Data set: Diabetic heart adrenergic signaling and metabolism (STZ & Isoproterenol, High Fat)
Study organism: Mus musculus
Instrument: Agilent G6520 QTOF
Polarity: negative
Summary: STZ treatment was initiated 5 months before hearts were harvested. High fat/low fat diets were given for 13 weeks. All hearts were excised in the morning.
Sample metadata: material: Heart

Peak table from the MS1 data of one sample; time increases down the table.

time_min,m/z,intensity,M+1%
22.34,302.928,6.2e2,-
22.36,268.903,1.2e3,-
22.36,313.908,7.4e2,-
22.38,311.910,1.1e3,-
22.38,289.912,8.7e2,-
22.38,423.275,6.4e2,-
22.38,412.824,5.9e2,-
22.39,311.906,1.2e3,-
22.41,463.269,8.5e2,-
22.42,442.869,9.0e2,-
22.42,152.939,6.5e2,-
22.44,352.858,1.2e3,-
22.44,365.893,7.7e2,-
22.44,290.899,7.6e2,-
22.46,176.977,6.6e2,-
22.47,450.946,6.7e2,-
22.49,209.935,9.3e2,-
22.49,373.976,6.5e2,-
22.52,176.046,1.2e3,-
22.52,434.298,6.7e2,-
22.54,330.919,1.2e3,-
22.54,283.266,8.5e2,-
22.54,489.283,6.9e2,-
22.54,462.268,6.0e2,-
22.54,408.282,6.0e2,-
22.56,365.890,6.5e2,-
22.56,408.278,6.2e2,-
22.56,518.850,5.9e2,-
22.57,1040.036,8.5e2,-
22.57,1016.001,6.4e2,-
22.59,235.923,7.9e2,-
22.59,290.905,7.2e2,-
22.59,332.912,6.6e2,-
22.61,350.862,1.3e3,-
22.61,294.890,1.1e3,-
22.61,268.901,8.6e2,-
22.62,176.979,6.5e2,-
22.62,275.105,6.3e2,-
22.62,477.273,5.7e2,-
22.64,255.233,1.2e3,-
22.64,352.862,1.1e3,-
22.64,215.913,6.3e2,-
22.66,314.906,1.3e3,-
22.66,313.911,9.3e2,-
22.66,297.824,8.4e2,-
22.69,216.914,7.0e2,-
22.71,440.871,1.3e3,-
22.72,273.884,9.5e2,-
22.72,489.279,8.9e2,-
22.72,534.814,6.3e2,-
22.77,276.932,9.0e2,-
22.77,313.907,8.0e2,-
22.77,500.835,6.6e2,-
22.79,711.940,1.0e3,-
22.81,195.910,7.3e2,-
22.81,959.974,6.9e2,-
22.81,235.920,6.3e2,-
22.86,294.993,8.8e2,-
22.86,441.871,6.1e2,-
22.86,348.924,6.0e2,-
22.89,460.874,9.4e2,-
22.91,188.955,1.3e3,-
22.91,227.943,6.6e2,-
22.92,228.948,1.4e3,-
22.92,294.887,1.1e3,-
22.92,480.889,1.1e3,-
22.92,273.887,7.0e2,-
22.92,426.904,6.9e2,-
22.92,496.896,6.9e2,-
22.94,247.042,8.2e2,-
22.94,254.959,5.8e2,-
22.96,556.862,7.4e2,-
22.96,235.915,6.8e2,-
23.01,275.104,8.2e2,-
23.02,313.908,8.8e2,-
23.02,116.071,7.1e2,-
23.02,275.222,7.1e2,-
23.02,439.876,6.9e2,-
23.02,477.265,5.9e2,-
23.02,332.909,5.8e2,-
23.07,255.235,8.5e2,-
23.07,297.821,6.9e2,-
23.07,534.814,6.6e2,-
23.07,195.912,5.9e2,-
23.09,152.942,6.4e2,-
23.09,98.953,6.3e2,-
23.09,247.046,6.3e2,-
23.09,390.252,5.7e2,-
23.12,188.939,6.8e2,-
23.14,500.839,6.5e2,-
23.15,449.290,7.2e2,-
23.15,518.854,6.2e2,-
23.19,254.960,5.9e2,-
23.20,366.892,1.3e3,-
23.22,474.847,1.1e3,-
23.22,176.044,9.7e2,-
23.22,255.231,7.2e2,-
23.24,447.273,6.1e2,-
23.25,314.906,1.3e3,-
23.25,441.876,5.8e2,-
23.27,330.919,1.3e3,-
23.27,489.277,6.8e2,-
23.27,195.909,6.6e2,-
23.29,268.903,9.3e2,-
23.29,441.870,5.9e2,-
23.30,487.279,9.2e2,-
23.30,174.060,9.2e2,-
23.30,290.900,6.9e2,-
23.32,197.957,7.3e2,-
23.34,276.931,9.6e2,-
23.34,270.900,6.7e2,-
23.35,235.924,7.8e2,-
23.37,283.266,8.8e2,-
23.39,294.892,1.1e3,-
23.40,176.922,8.8e2,-
23.40,412.825,7.7e2,-
23.40,691.977,6.1e2,-
23.42,247.047,7.0e2,-
23.42,365.891,6.1e2,-
23.44,138.939,8.7e2,-
23.44,247.044,8.2e2,-
23.45,289.910,8.9e2,-
23.45,518.850,8.8e2,-
23.45,297.825,8.1e2,-
23.47,233.042,1.0e3,-
23.47,255.233,7.8e2,-
23.49,316.883,9.8e2,-
23.49,283.263,6.3e2,-
23.50,318.887,1.2e3,-
23.50,268.900,8.8e2,-
23.50,441.873,5.8e2,-
23.50,134.974,5.7e2,-
23.52,428.834,8.3e2,-
23.52,332.909,7.2e2,-
23.52,254.959,7.0e2,-
23.52,150.942,5.9e2,-
23.54,173.076,6.0e2,-
23.59,230.917,1.1e3,-
23.59,290.898,6.6e2,-
23.62,483.983,1.3e3,-
23.62,264.008,9.4e2,-
23.62,533.814,6.7e2,-
23.62,353.857,5.7e2,-
23.64,505.972,1.1e3,-
23.64,485.978,9.8e2,-
23.65,525.981,1.4e3,-
23.65,412.827,1.3e3,33
23.65,514.947,9.4e2,-
23.65,473.846,8.7e2,-
23.65,594.778,7.7e2,61
23.65,436.969,6.8e2,-
23.67,273.884,1.2e3,-
23.67,469.981,1.2e3,-
23.67,603.960,1.1e3,-
23.67,294.993,8.5e2,-
23.67,853.048,7.4e2,-
23.67,457.832,7.1e2,-
23.67,132.931,6.6e2,-
23.67,511.987,6.0e2,-
23.68,158.926,1.4e3,-
23.68,505.965,1.1e3,-
23.68,578.819,9.0e2,-
23.68,504.999,7.1e2,-
23.70,176.896,1.1e3,-
23.70,529.991,9.0e2,-
23.70,283.263,6.2e2,-
23.72,380.905,1.3e3,-
23.72,638.784,6.2e2,-
23.73,476.841,1.0e3,-
23.78,370.870,1.3e3,-
23.78,138.939,8.0e2,-
23.80,500.843,6.8e2,-
23.80,247.044,6.7e2,-
23.82,332.912,6.2e2,-
23.83,366.989,1.3e3,-
23.83,439.883,6.2e2,-
23.85,398.954,1.0e3,-
23.85,376.943,7.5e2,-
23.85,216.920,6.3e2,-
23.85,418.932,6.2e2,-
23.85,503.276,6.1e2,-
23.87,344.003,8.2e2,-
23.88,116.929,1.0e3,-
23.88,96.972,6.5e2,-
23.88,195.910,5.8e2,-
23.90,275.107,6.9e2,-
23.92,449.293,6.7e2,-
23.93,268.901,7.5e2,-
23.95,358.883,7.7e2,-
23.95,439.877,6.9e2,-
23.95,325.018,5.7e2,-
23.97,442.873,8.0e2,-
23.97,247.049,6.1e2,-
24.00,316.882,7.4e2,-
24.00,487.281,7.3e2,-
24.00,152.939,6.3e2,-
24.02,318.889,1.1e3,-
24.02,216.918,6.7e2,-
24.05,233.043,1.1e3,-
24.07,518.849,9.7e2,-
